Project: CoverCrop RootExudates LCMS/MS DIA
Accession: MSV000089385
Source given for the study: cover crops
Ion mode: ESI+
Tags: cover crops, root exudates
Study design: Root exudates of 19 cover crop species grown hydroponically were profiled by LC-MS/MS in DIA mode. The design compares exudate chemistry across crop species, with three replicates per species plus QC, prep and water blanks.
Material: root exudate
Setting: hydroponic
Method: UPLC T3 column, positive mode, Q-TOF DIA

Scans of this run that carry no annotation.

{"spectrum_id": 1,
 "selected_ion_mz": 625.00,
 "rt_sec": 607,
 "x": [201.047, 279.094, 365.145, 371.163, 372.167, 391.282, 419.278, 443.207, 473.340, 521.309],
 "abundance": [27.0, 24.0, 31.7, 100.0, 18.2, 21.5, 16.7, 27.4, 17.9, 21.5]}

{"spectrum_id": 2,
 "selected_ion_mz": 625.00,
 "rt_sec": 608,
 "x": [201.047, 279.094, 365.146, 371.163, 375.251, 391.282, 419.278, 443.206, 473.340, 521.309],
 "abundance": [26.6, 22.6, 29.6, 100.0, 19.7, 19.3, 16.9, 16.7, 18.6, 18.1]}

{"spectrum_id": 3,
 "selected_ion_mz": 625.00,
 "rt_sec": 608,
 "x": [98.962, 201.047, 279.094, 365.146, 371.163, 375.250, 391.283, 419.277, 443.208, 521.308],
 "abundance": [18.8, 24.3, 26.6, 29.5, 100.0, 23.9, 21.9, 18.9, 17.0, 18.5]}

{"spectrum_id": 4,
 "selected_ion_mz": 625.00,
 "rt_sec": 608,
 "x": [98.962, 201.047, 279.094, 365.146, 371.164, 372.166, 375.251, 391.282, 419.278, 565.334],
 "abundance": [15.9, 23.8, 26.4, 30.0, 100.0, 16.0, 29.0, 20.9, 18.3, 15.4]}

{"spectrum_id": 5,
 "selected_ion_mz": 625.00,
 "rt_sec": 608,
 "x": [98.962, 201.047, 279.094, 365.147, 371.163, 372.167, 375.251, 391.283, 419.277, 463.306],
 "abundance": [16.1, 23.0, 22.6, 29.3, 100.0, 16.3, 30.7, 21.4, 18.6, 15.7]}

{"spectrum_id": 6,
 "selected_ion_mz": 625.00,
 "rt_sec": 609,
 "x": [98.962, 201.047, 279.093, 365.146, 371.163, 372.167, 375.250, 391.283, 419.279, 463.301],
 "abundance": [17.3, 28.7, 25.7, 32.3, 100.0, 16.9, 37.2, 22.7, 22.2, 16.4]}

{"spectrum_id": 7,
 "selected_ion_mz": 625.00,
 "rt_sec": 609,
 "x": [98.962, 201.047, 279.094, 365.146, 371.164, 372.167, 375.251, 391.283, 419.277, 463.305],
 "abundance": [17.1, 29.0, 24.0, 32.3, 100.0, 17.3, 38.7, 20.2, 21.7, 19.7]}

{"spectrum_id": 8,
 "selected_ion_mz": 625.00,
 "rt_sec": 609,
 "x": [98.962, 123.081, 201.047, 279.094, 365.146, 371.164, 375.250, 391.283, 419.278, 463.302],
 "abundance": [20.2, 15.8, 23.4, 27.5, 28.1, 100.0, 43.3, 18.4, 25.9, 21.5]}

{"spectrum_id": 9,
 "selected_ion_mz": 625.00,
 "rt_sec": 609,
 "x": [98.962, 201.046, 279.094, 365.147, 371.163, 375.250, 391.281, 419.279, 463.303, 517.365],
 "abundance": [20.4, 27.1, 27.0, 30.0, 100.0, 41.1, 19.2, 37.4, 28.5, 17.2]}

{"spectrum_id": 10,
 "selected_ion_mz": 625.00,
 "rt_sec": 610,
 "x": [98.962, 123.082, 201.047, 279.094, 365.145, 371.163, 375.252, 419.279, 463.303, 507.330],
 "abundance": [22.1, 17.8, 32.0, 31.1, 27.3, 100.0, 47.9, 52.1, 27.3, 19.5]}

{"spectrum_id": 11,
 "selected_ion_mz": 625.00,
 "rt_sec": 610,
 "x": [98.962, 201.046, 279.094, 365.147, 371.164, 375.251, 391.282, 419.278, 463.302, 507.329],
 "abundance": [24.7, 36.1, 37.5, 28.3, 100.0, 44.1, 20.7, 68.3, 34.1, 22.7]}

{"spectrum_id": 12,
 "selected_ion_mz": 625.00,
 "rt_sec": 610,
 "x": [98.962, 201.047, 279.094, 365.146, 371.163, 375.251, 419.279, 463.302, 507.327, 561.394],
 "abundance": [28.8, 33.4, 36.7, 28.6, 100.0, 44.5, 96.6, 36.5, 31.0, 22.3]}

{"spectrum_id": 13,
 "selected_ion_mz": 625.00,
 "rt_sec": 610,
 "x": [98.962, 201.047, 279.094, 365.146, 371.163, 375.251, 419.278, 420.280, 463.303, 507.328],
 "abundance": [26.7, 34.4, 35.6, 23.5, 85.4, 37.1, 100.0, 22.1, 42.8, 35.4]}

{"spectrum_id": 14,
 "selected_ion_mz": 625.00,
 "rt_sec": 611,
 "x": [98.962, 201.047, 279.094, 371.164, 375.252, 419.278, 452.409, 463.302, 507.329, 551.353],
 "abundance": [22.4, 30.3, 28.2, 64.6, 27.1, 100.0, 22.9, 35.3, 31.0, 20.0]}

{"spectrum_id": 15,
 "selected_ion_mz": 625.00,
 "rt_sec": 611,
 "x": [98.962, 201.047, 279.094, 371.164, 419.278, 420.283, 452.410, 463.303, 507.328, 551.354],
 "abundance": [21.4, 28.1, 27.3, 52.5, 100.0, 20.2, 22.7, 38.5, 30.1, 22.6]}

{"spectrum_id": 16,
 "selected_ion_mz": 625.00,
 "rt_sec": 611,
 "x": [98.962, 201.047, 279.093, 371.164, 419.278, 420.281, 452.408, 463.303, 507.328, 551.354],
 "abundance": [19.1, 25.4, 25.0, 43.5, 100.0, 21.5, 17.5, 46.4, 34.0, 23.2]}

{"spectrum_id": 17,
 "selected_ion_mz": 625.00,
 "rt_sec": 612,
 "x": [98.962, 201.047, 279.094, 359.257, 371.165, 419.279, 420.281, 463.303, 507.327, 551.353],
 "abundance": [20.9, 28.2, 27.2, 16.6, 37.1, 100.0, 21.6, 56.7, 31.7, 27.8]}

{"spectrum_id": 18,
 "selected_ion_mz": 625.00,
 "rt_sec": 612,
 "x": [98.962, 201.047, 279.094, 371.166, 419.278, 420.282, 463.303, 507.326, 551.354, 595.381],
 "abundance": [18.9, 27.2, 28.7, 33.8, 100.0, 20.8, 72.3, 33.3, 28.0, 22.2]}

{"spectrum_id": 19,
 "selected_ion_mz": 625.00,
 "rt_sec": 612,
 "x": [98.962, 201.046, 279.094, 371.167, 419.278, 420.281, 463.303, 507.329, 551.355, 595.381],
 "abundance": [20.6, 23.8, 26.5, 33.7, 100.0, 20.4, 87.9, 36.6, 31.4, 25.3]}

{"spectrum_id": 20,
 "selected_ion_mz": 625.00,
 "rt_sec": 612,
 "x": [201.047, 279.093, 371.168, 419.278, 420.282, 463.303, 464.308, 507.329, 551.355, 595.381],
 "abundance": [23.7, 23.3, 30.4, 89.9, 19.7, 100.0, 21.7, 45.8, 33.5, 28.3]}

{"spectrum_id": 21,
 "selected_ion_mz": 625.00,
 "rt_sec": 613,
 "x": [201.047, 279.094, 371.169, 419.279, 463.303, 464.307, 467.206, 507.328, 551.354, 595.381],
 "abundance": [22.5, 21.7, 26.4, 66.1, 100.0, 22.7, 17.1, 46.6, 30.8, 26.9]}

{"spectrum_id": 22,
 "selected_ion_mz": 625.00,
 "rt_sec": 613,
 "x": [201.047, 279.094, 371.170, 419.280, 463.303, 464.307, 467.206, 507.329, 551.354, 595.381],
 "abundance": [24.5, 22.7, 20.4, 49.6, 100.0, 21.0, 20.7, 57.0, 29.5, 27.4]}

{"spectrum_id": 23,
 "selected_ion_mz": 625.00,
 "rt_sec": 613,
 "x": [201.047, 279.094, 371.169, 419.280, 463.303, 464.307, 467.206, 507.328, 551.354, 595.381],
 "abundance": [18.2, 18.2, 18.3, 42.2, 100.0, 22.9, 26.1, 67.8, 32.9, 28.9]}

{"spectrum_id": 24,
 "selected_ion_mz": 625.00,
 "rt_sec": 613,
 "x": [201.047, 279.094, 419.278, 463.303, 464.307, 467.207, 507.329, 508.333, 551.355, 595.381],
 "abundance": [19.9, 20.3, 27.9, 100.0, 23.6, 35.0, 85.5, 20.7, 41.1, 28.7]}

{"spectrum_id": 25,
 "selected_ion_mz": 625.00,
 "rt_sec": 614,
 "x": [201.046, 279.094, 419.280, 463.303, 464.306, 467.205, 507.328, 508.331, 551.354, 595.380],
 "abundance": [19.9, 16.4, 22.4, 100.0, 21.8, 39.9, 95.2, 22.4, 48.4, 27.2]}

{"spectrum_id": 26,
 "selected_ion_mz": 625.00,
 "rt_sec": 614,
 "x": [201.047, 419.280, 463.302, 464.306, 467.205, 507.328, 508.333, 551.354, 552.359, 595.381],
 "abundance": [18.1, 20.2, 84.8, 19.5, 41.8, 100.0, 24.2, 60.9, 16.8, 34.3]}

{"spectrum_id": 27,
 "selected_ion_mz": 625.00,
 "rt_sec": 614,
 "x": [201.047, 279.094, 463.303, 464.307, 467.205, 507.328, 508.332, 551.355, 552.357, 595.381],
 "abundance": [19.3, 16.7, 71.8, 17.5, 44.0, 100.0, 24.8, 70.0, 18.6, 41.6]}

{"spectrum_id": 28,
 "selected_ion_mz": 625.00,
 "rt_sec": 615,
 "x": [201.047, 279.094, 463.302, 467.205, 507.329, 508.332, 551.355, 552.358, 595.381, 596.385],
 "abundance": [15.9, 15.9, 57.1, 42.0, 100.0, 25.5, 80.2, 21.6, 52.8, 15.1]}

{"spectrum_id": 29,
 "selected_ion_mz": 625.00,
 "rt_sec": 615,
 "x": [279.094, 371.164, 463.302, 467.205, 507.329, 508.333, 551.355, 552.358, 595.381, 596.384],
 "abundance": [16.5, 16.1, 47.7, 46.1, 100.0, 27.5, 92.8, 24.9, 66.9, 19.2]}

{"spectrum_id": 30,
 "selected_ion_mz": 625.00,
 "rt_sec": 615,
 "x": [279.093, 371.164, 463.300, 467.204, 507.328, 508.332, 551.355, 552.358, 595.380, 596.385],
 "abundance": [17.2, 20.0, 37.2, 44.2, 100.0, 25.4, 97.2, 26.4, 78.2, 23.1]}

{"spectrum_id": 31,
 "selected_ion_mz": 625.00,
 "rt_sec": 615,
 "x": [279.094, 371.163, 463.300, 467.205, 507.328, 508.333, 551.355, 552.358, 595.381, 596.385],
 "abundance": [17.5, 25.3, 31.4, 44.5, 93.5, 22.8, 100.0, 25.5, 92.1, 29.1]}

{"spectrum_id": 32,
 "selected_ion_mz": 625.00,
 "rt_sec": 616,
 "x": [133.087, 371.163, 463.298, 467.205, 507.327, 508.331, 551.354, 552.358, 595.381, 596.385],
 "abundance": [16.9, 28.3, 24.0, 40.7, 77.2, 18.1, 99.8, 26.9, 100.0, 30.9]}

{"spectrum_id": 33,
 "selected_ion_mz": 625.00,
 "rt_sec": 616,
 "x": [133.087, 291.232, 371.163, 463.297, 467.205, 507.327, 551.354, 552.358, 595.380, 596.385],
 "abundance": [19.2, 15.5, 31.9, 20.9, 33.9, 59.4, 91.0, 25.1, 100.0, 30.9]}

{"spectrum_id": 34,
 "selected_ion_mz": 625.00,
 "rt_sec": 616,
 "x": [133.087, 291.231, 371.163, 463.298, 467.205, 507.325, 551.354, 552.358, 595.381, 596.384],
 "abundance": [20.6, 16.1, 33.7, 15.9, 29.1, 46.1, 83.6, 22.5, 100.0, 30.5]}

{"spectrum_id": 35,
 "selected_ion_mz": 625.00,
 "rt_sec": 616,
 "x": [133.087, 291.231, 371.163, 463.290, 467.205, 507.323, 551.354, 552.358, 595.381, 596.384],
 "abundance": [22.2, 16.6, 39.8, 19.4, 24.9, 38.7, 74.1, 20.8, 100.0, 31.6]}

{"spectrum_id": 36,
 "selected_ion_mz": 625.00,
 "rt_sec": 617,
 "x": [133.087, 291.232, 371.163, 467.205, 485.289, 507.321, 551.354, 552.357, 595.381, 596.384],
 "abundance": [24.4, 17.9, 43.7, 20.9, 14.5, 36.3, 66.8, 16.8, 100.0, 31.8]}

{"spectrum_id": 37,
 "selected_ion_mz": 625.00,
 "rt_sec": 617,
 "x": [133.087, 291.231, 365.146, 371.163, 463.282, 485.291, 507.319, 551.352, 595.380, 596.384],
 "abundance": [29.9, 21.2, 18.4, 53.4, 25.5, 19.2, 37.8, 58.4, 100.0, 31.5]}

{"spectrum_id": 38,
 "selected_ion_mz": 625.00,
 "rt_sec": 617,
 "x": [133.086, 291.231, 371.163, 441.264, 463.280, 485.290, 507.311, 551.350, 595.380, 596.384],
 "abundance": [36.2, 24.7, 61.4, 21.6, 30.2, 28.2, 36.8, 56.8, 100.0, 29.4]}

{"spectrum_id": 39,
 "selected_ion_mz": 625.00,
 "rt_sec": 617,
 "x": [133.087, 291.231, 371.163, 441.264, 463.279, 485.290, 507.311, 529.316, 551.348, 595.379],
 "abundance": [46.0, 29.6, 81.1, 28.9, 46.8, 40.4, 61.3, 34.4, 63.2, 100.0]}

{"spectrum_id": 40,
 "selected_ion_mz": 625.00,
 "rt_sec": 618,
 "x": [133.086, 340.394, 371.163, 441.264, 463.278, 485.290, 507.308, 529.316, 551.343, 595.379],
 "abundance": [53.1, 80.1, 100.0, 40.9, 58.6, 63.4, 76.5, 46.6, 74.3, 96.8]}

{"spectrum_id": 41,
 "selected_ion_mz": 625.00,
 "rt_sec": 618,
 "x": [133.086, 340.394, 371.163, 441.265, 463.278, 485.290, 507.307, 529.317, 551.339, 595.375],
 "abundance": [31.3, 100.0, 53.9, 26.5, 39.2, 40.8, 50.1, 37.8, 46.2, 48.6]}

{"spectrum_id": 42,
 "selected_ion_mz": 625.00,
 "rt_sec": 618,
 "x": [133.087, 340.394, 341.397, 371.163, 463.279, 485.290, 507.306, 529.316, 551.336, 595.373],
 "abundance": [19.8, 100.0, 25.0, 39.7, 28.7, 31.2, 36.6, 28.1, 33.5, 29.3]}

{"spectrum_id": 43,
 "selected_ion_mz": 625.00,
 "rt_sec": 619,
 "x": [133.087, 340.394, 341.398, 371.163, 463.277, 485.290, 507.305, 529.316, 551.336, 595.370],
 "abundance": [15.1, 100.0, 24.8, 27.9, 21.6, 26.4, 29.7, 23.9, 26.4, 20.3]}

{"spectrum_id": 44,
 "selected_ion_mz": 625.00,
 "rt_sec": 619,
 "x": [340.394, 341.397, 371.163, 463.278, 485.291, 507.304, 529.316, 551.334, 573.342, 595.368],
 "abundance": [100.0, 23.4, 23.3, 18.8, 22.8, 25.7, 22.5, 20.9, 13.5, 17.1]}

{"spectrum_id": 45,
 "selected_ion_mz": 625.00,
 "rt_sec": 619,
 "x": [340.394, 341.397, 361.271, 371.163, 463.279, 485.289, 507.304, 529.316, 551.332, 595.366],
 "abundance": [100.0, 23.1, 13.8, 22.3, 19.1, 21.6, 25.4, 23.4, 21.0, 16.9]}

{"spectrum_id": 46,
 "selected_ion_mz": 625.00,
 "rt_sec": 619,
 "x": [340.394, 341.398, 361.271, 371.164, 463.278, 485.290, 507.305, 529.316, 551.333, 595.364],
 "abundance": [100.0, 23.7, 17.5, 23.7, 17.4, 22.2, 26.8, 23.4, 23.2, 16.2]}

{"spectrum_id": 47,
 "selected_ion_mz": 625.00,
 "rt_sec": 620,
 "x": [340.394, 341.397, 361.271, 371.163, 463.279, 485.290, 507.304, 529.316, 551.331, 595.364],
 "abundance": [100.0, 23.7, 21.2, 25.0, 18.4, 22.0, 28.7, 24.2, 24.2, 18.5]}

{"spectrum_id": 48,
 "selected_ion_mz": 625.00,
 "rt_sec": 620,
 "x": [340.394, 341.397, 361.271, 371.163, 485.290, 487.232, 507.305, 529.316, 551.333, 595.366],
 "abundance": [100.0, 23.3, 26.8, 28.1, 21.9, 24.8, 28.1, 25.0, 25.6, 19.0]}

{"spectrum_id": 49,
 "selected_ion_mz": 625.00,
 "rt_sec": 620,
 "x": [340.394, 341.398, 361.271, 371.163, 385.292, 485.290, 487.232, 507.309, 529.316, 551.334],
 "abundance": [100.0, 22.3, 30.7, 29.4, 20.6, 19.5, 31.6, 29.7, 23.5, 24.5]}

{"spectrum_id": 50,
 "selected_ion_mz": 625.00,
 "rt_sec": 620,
 "x": [201.048, 340.394, 341.398, 361.272, 371.163, 385.292, 487.231, 507.304, 529.315, 551.336],
 "abundance": [23.3, 100.0, 22.9, 37.5, 31.1, 28.6, 39.7, 25.9, 21.6, 27.4]}

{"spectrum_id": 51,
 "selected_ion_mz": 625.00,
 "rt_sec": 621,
 "x": [201.047, 279.094, 340.394, 361.272, 371.164, 385.293, 438.287, 479.263, 487.231, 551.339],
 "abundance": [23.9, 25.8, 100.0, 43.1, 34.3, 39.6, 26.1, 32.3, 50.0, 25.9]}

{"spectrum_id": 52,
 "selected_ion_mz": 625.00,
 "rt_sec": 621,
 "x": [201.047, 279.094, 340.394, 361.271, 371.162, 385.292, 438.287, 479.262, 487.231, 507.316],
 "abundance": [33.1, 34.4, 100.0, 53.9, 35.0, 52.6, 36.2, 50.2, 61.2, 36.9]}

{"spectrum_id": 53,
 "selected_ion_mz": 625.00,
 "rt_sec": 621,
 "x": [279.093, 340.393, 361.271, 371.162, 385.292, 399.274, 438.286, 479.262, 487.231, 551.344],
 "abundance": [39.5, 100.0, 63.1, 39.4, 79.2, 39.0, 47.7, 68.5, 75.2, 38.6]}

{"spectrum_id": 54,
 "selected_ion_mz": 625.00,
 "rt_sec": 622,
 "x": [98.962, 201.047, 279.094, 340.395, 361.272, 385.292, 399.273, 438.288, 479.262, 487.232],
 "abundance": [40.7, 43.5, 42.9, 94.6, 69.4, 100.0, 50.0, 55.5, 87.5, 78.2]}

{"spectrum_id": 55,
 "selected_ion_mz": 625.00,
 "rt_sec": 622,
 "x": [98.962, 201.046, 279.094, 340.394, 361.271, 385.292, 399.272, 438.287, 479.262, 487.231],
 "abundance": [36.5, 39.9, 40.0, 64.2, 57.6, 100.0, 42.8, 49.0, 71.9, 62.8]}

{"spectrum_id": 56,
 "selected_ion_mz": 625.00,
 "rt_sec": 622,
 "x": [98.961, 201.046, 279.094, 340.393, 361.271, 385.292, 399.273, 438.287, 479.262, 487.232],
 "abundance": [34.7, 34.7, 35.3, 53.2, 52.8, 100.0, 39.1, 50.7, 60.3, 51.0]}

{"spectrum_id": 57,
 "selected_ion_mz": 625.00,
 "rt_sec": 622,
 "x": [98.962, 201.047, 279.093, 340.394, 361.270, 385.292, 438.286, 479.263, 487.232, 595.380],
 "abundance": [33.5, 41.2, 41.0, 47.0, 51.3, 100.0, 57.0, 48.9, 41.7, 26.4]}

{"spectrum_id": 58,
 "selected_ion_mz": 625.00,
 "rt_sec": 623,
 "x": [98.962, 201.046, 279.094, 340.394, 361.271, 385.292, 429.316, 438.287, 479.262, 487.231],
 "abundance": [36.7, 37.6, 41.1, 40.6, 51.5, 100.0, 40.5, 59.8, 36.4, 32.0]}

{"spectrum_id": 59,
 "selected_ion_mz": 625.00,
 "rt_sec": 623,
 "x": [98.962, 201.047, 279.094, 340.395, 355.283, 361.271, 385.292, 429.319, 438.287, 443.299],
 "abundance": [42.6, 46.1, 42.4, 41.8, 35.9, 56.2, 100.0, 70.2, 68.6, 37.1]}

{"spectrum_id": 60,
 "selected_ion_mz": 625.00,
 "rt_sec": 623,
 "x": [98.962, 201.047, 279.094, 340.394, 355.282, 361.271, 385.292, 429.318, 438.286, 443.301],
 "abundance": [47.2, 51.7, 54.2, 37.5, 35.2, 57.9, 100.0, 98.0, 68.2, 50.5]}

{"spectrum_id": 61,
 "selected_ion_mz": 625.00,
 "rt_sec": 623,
 "x": [98.961, 201.046, 279.094, 340.394, 355.281, 361.271, 385.292, 429.318, 438.286, 443.300],
 "abundance": [29.9, 31.9, 32.4, 24.3, 25.7, 36.0, 73.5, 100.0, 54.9, 45.1]}

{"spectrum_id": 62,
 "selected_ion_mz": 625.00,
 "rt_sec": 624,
 "x": [98.962, 201.046, 279.094, 355.282, 361.272, 385.292, 429.319, 430.321, 438.287, 443.300],
 "abundance": [28.6, 31.8, 29.2, 22.8, 32.4, 57.8, 100.0, 21.5, 44.4, 42.9]}

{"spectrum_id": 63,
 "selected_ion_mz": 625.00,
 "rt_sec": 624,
 "x": [98.961, 201.046, 279.094, 361.270, 385.292, 429.319, 430.322, 438.287, 443.299, 473.341],
 "abundance": [23.1, 29.5, 31.3, 26.0, 60.9, 100.0, 23.3, 41.4, 37.1, 30.1]}

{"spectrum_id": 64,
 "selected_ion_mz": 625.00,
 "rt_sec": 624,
 "x": [98.961, 201.047, 279.094, 361.271, 385.293, 429.318, 430.322, 438.287, 443.301, 473.344],
 "abundance": [25.2, 27.0, 27.2, 23.2, 55.7, 100.0, 20.9, 39.3, 30.0, 39.4]}

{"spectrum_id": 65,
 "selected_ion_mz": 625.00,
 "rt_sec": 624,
 "x": [98.962, 201.046, 279.094, 361.270, 385.293, 429.318, 430.321, 438.287, 443.302, 473.343],
 "abundance": [26.3, 28.4, 28.6, 21.6, 55.4, 100.0, 19.5, 34.5, 23.8, 55.0]}

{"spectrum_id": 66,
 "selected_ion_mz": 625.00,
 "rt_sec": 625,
 "x": [98.962, 201.047, 279.094, 361.272, 385.292, 429.318, 430.322, 438.287, 473.343, 487.324],
 "abundance": [27.9, 28.4, 30.7, 18.4, 50.5, 100.0, 22.0, 35.3, 65.0, 26.2]}

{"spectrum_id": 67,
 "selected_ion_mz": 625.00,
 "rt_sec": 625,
 "x": [98.962, 201.047, 279.094, 385.293, 429.318, 430.322, 438.287, 473.343, 487.327, 517.368],
 "abundance": [26.4, 31.3, 30.2, 44.9, 100.0, 21.3, 35.7, 74.6, 27.4, 24.8]}

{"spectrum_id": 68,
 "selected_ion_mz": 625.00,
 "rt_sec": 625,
 "x": [98.962, 201.047, 279.094, 309.204, 385.292, 429.318, 438.288, 473.343, 487.327, 517.368],
 "abundance": [25.6, 28.6, 31.2, 22.7, 38.6, 100.0, 30.8, 78.0, 31.4, 30.5]}

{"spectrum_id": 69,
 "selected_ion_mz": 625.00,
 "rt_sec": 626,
 "x": [98.962, 201.046, 279.094, 309.203, 385.292, 429.318, 438.287, 473.343, 487.327, 517.369],
 "abundance": [25.7, 26.6, 25.3, 33.2, 34.4, 100.0, 29.8, 73.6, 29.3, 37.9]}

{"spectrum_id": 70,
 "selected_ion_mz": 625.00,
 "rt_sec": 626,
 "x": [98.962, 201.047, 279.094, 309.205, 385.293, 429.318, 438.288, 473.344, 517.370, 561.396],
 "abundance": [24.2, 30.3, 27.2, 35.1, 28.7, 100.0, 26.6, 78.3, 48.6, 26.6]}

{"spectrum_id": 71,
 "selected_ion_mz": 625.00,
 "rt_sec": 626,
 "x": [98.962, 201.047, 279.094, 309.204, 385.292, 429.318, 438.287, 473.344, 517.369, 561.395],
 "abundance": [23.8, 27.5, 25.1, 41.5, 26.6, 100.0, 21.8, 79.1, 49.7, 30.2]}

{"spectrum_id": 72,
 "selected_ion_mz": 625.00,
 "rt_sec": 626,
 "x": [98.962, 201.046, 279.094, 309.204, 385.292, 429.318, 438.286, 473.343, 517.369, 561.396],
 "abundance": [25.7, 28.5, 31.0, 41.2, 21.8, 100.0, 20.8, 86.4, 57.7, 39.8]}

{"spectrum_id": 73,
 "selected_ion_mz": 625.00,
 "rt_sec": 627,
 "x": [98.962, 201.047, 279.094, 309.203, 425.215, 429.318, 473.344, 517.369, 561.396, 605.420],
 "abundance": [29.6, 36.9, 36.6, 34.7, 37.4, 100.0, 99.6, 63.6, 45.8, 23.5]}

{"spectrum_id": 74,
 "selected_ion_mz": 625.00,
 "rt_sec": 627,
 "x": [98.962, 201.047, 279.094, 425.215, 429.318, 473.344, 517.369, 531.356, 561.395, 605.421],
 "abundance": [26.7, 29.1, 28.5, 64.0, 87.0, 100.0, 61.3, 31.4, 49.9, 27.9]}

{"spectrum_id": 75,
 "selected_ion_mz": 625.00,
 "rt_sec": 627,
 "x": [98.962, 201.047, 279.094, 365.194, 425.214, 429.318, 473.343, 517.369, 561.398, 605.422],
 "abundance": [31.1, 32.4, 31.8, 24.3, 93.2, 82.2, 100.0, 66.3, 48.3, 31.3]}

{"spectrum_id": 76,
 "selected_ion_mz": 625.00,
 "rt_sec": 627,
 "x": [98.962, 201.046, 279.094, 365.193, 425.215, 429.318, 473.343, 517.369, 561.396, 605.422],
 "abundance": [21.0, 22.6, 24.5, 22.4, 100.0, 51.3, 69.4, 51.3, 34.3, 25.6]}

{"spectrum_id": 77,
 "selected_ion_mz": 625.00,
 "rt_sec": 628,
 "x": [201.047, 279.094, 365.194, 425.215, 426.219, 429.318, 473.343, 517.370, 561.396, 605.421],
 "abundance": [20.4, 20.1, 21.7, 100.0, 21.1, 38.7, 58.5, 45.4, 31.1, 21.7]}

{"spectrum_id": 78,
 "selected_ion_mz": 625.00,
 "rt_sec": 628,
 "x": [201.047, 341.266, 365.194, 425.215, 426.219, 429.318, 473.343, 517.369, 561.396, 605.421],
 "abundance": [19.0, 21.0, 21.3, 100.0, 20.0, 28.6, 48.1, 41.5, 29.2, 21.2]}

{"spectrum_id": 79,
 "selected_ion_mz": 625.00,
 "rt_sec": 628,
 "x": [201.047, 279.093, 341.266, 365.194, 425.215, 429.319, 473.343, 517.369, 561.396, 605.422],
 "abundance": [21.6, 20.0, 41.5, 22.6, 100.0, 31.8, 51.6, 47.9, 33.7, 26.4]}

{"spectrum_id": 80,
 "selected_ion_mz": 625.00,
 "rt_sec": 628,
 "x": [98.962, 201.046, 279.094, 341.267, 425.216, 429.319, 473.344, 517.370, 561.396, 605.422],
 "abundance": [23.9, 25.8, 28.1, 74.3, 100.0, 31.9, 58.7, 55.4, 44.4, 32.2]}

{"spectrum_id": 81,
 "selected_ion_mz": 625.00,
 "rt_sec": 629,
 "x": [98.962, 201.047, 279.094, 341.267, 425.215, 429.319, 473.343, 517.369, 561.396, 605.423],
 "abundance": [23.6, 25.8, 22.6, 100.0, 66.0, 27.8, 47.5, 49.9, 42.4, 33.0]}

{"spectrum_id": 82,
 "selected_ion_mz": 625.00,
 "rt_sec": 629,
 "x": [201.047, 279.094, 341.266, 425.215, 429.318, 443.334, 473.344, 517.370, 561.396, 605.423],
 "abundance": [20.2, 20.0, 100.0, 31.8, 23.3, 21.2, 34.8, 38.3, 32.8, 27.4]}

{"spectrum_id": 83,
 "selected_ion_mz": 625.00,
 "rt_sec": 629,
 "x": [201.046, 279.093, 341.267, 342.270, 376.318, 429.319, 473.343, 517.370, 561.396, 605.422],
 "abundance": [17.7, 18.7, 100.0, 19.6, 17.7, 21.5, 26.7, 30.5, 27.0, 21.8]}

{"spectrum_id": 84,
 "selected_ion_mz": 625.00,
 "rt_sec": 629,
 "x": [201.046, 279.094, 341.267, 376.319, 429.317, 443.334, 473.343, 517.370, 561.397, 605.422],
 "abundance": [18.7, 20.8, 100.0, 22.1, 19.9, 21.0, 23.5, 27.9, 29.1, 24.4]}

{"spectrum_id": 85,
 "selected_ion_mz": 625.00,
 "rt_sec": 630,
 "x": [201.047, 341.267, 376.319, 385.293, 429.319, 443.332, 473.342, 517.368, 561.397, 605.424],
 "abundance": [21.7, 100.0, 30.2, 31.2, 24.9, 23.5, 25.7, 28.4, 28.6, 26.0]}

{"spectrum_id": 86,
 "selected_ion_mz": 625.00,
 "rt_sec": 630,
 "x": [341.266, 376.319, 385.292, 429.318, 443.334, 473.343, 487.360, 517.369, 561.395, 605.423],
 "abundance": [100.0, 56.6, 70.6, 36.8, 32.5, 33.1, 30.0, 36.6, 31.6, 33.5]}

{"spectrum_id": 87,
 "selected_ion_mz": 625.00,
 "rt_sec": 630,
 "x": [98.962, 201.047, 341.267, 376.319, 385.293, 429.319, 443.333, 473.342, 517.368, 605.421],
 "abundance": [24.7, 26.7, 53.5, 64.1, 100.0, 33.7, 30.9, 25.8, 27.5, 26.0]}

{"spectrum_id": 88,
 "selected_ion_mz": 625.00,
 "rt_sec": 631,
 "x": [201.047, 279.093, 341.266, 376.318, 385.293, 386.296, 429.317, 443.334, 473.343, 487.359],
 "abundance": [16.1, 17.6, 21.7, 49.5, 100.0, 18.6, 22.1, 20.2, 15.0, 17.2]}

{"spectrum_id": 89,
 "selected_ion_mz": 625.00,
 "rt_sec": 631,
 "x": [98.962, 201.047, 279.094, 376.319, 385.292, 386.295, 429.318, 443.334, 487.360, 531.258],
 "abundance": [11.9, 15.5, 13.2, 38.7, 100.0, 19.1, 21.9, 11.9, 12.2, 11.4]}

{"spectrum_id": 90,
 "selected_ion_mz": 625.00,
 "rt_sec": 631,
 "x": [98.962, 201.047, 279.093, 376.319, 385.293, 386.296, 429.318, 443.333, 487.361, 531.258],
 "abundance": [9.0, 9.2, 9.6, 32.1, 100.0, 19.8, 23.4, 10.4, 10.9, 10.8]}

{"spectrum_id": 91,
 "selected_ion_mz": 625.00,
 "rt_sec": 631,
 "x": [98.962, 201.047, 279.094, 355.282, 376.318, 385.293, 386.296, 429.318, 487.358, 531.258],
 "abundance": [8.0, 8.8, 8.4, 7.9, 24.9, 100.0, 19.8, 30.6, 9.2, 10.5]}

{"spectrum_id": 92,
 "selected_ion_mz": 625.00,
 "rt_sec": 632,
 "x": [355.282, 376.319, 385.292, 386.296, 429.318, 430.322, 473.343, 487.359, 531.258, 531.384],
 "abundance": [10.7, 16.1, 100.0, 21.4, 82.8, 18.5, 13.7, 10.3, 15.6, 9.7]}

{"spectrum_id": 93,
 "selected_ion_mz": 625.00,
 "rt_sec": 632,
 "x": [201.046, 355.282, 376.319, 385.293, 386.296, 429.318, 430.322, 473.342, 487.359, 531.258],
 "abundance": [8.6, 9.7, 9.0, 69.4, 13.5, 100.0, 22.7, 17.3, 9.3, 14.0]}

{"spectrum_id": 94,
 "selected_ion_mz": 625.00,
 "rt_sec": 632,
 "x": [201.046, 279.093, 355.282, 385.292, 386.295, 429.318, 430.322, 473.343, 531.258, 531.384],
 "abundance": [7.0, 7.4, 7.5, 37.4, 7.0, 100.0, 22.6, 20.3, 11.5, 7.1]}

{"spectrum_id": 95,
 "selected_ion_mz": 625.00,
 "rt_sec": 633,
 "x": [201.047, 279.094, 385.292, 429.318, 430.321, 473.343, 474.346, 517.369, 531.257, 575.412],
 "abundance": [6.2, 6.5, 20.2, 100.0, 22.8, 28.9, 6.7, 6.5, 9.6, 6.0]}

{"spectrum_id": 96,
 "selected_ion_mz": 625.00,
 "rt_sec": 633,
 "x": [201.047, 279.094, 355.282, 385.292, 429.318, 430.322, 473.344, 474.348, 517.368, 531.257],
 "abundance": [6.1, 5.9, 6.4, 10.9, 100.0, 21.7, 42.1, 10.0, 9.5, 10.0]}

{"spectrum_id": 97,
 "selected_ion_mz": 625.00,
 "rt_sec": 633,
 "x": [201.046, 279.094, 355.282, 385.292, 429.318, 430.321, 473.344, 474.348, 517.370, 531.257],
 "abundance": [6.0, 6.3, 6.6, 7.6, 100.0, 21.1, 67.5, 16.3, 17.5, 10.6]}

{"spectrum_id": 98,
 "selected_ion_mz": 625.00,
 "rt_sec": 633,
 "x": [98.962, 355.281, 429.318, 430.321, 473.344, 474.348, 517.370, 518.374, 531.257, 561.395],
 "abundance": [7.3, 7.3, 93.4, 21.1, 100.0, 23.5, 32.1, 7.7, 12.9, 9.6]}

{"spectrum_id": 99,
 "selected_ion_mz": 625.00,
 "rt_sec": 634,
 "x": [201.047, 355.281, 429.318, 430.322, 473.344, 474.348, 517.371, 518.373, 531.257, 561.396],
 "abundance": [7.2, 6.4, 58.8, 13.7, 100.0, 23.4, 42.6, 10.6, 9.7, 14.0]}

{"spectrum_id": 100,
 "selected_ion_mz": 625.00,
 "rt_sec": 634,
 "x": [133.087, 429.318, 430.322, 473.345, 474.348, 517.371, 518.374, 531.257, 561.397, 605.423],
 "abundance": [7.0, 41.5, 9.0, 100.0, 25.0, 59.2, 16.2, 9.3, 22.9, 8.4]}
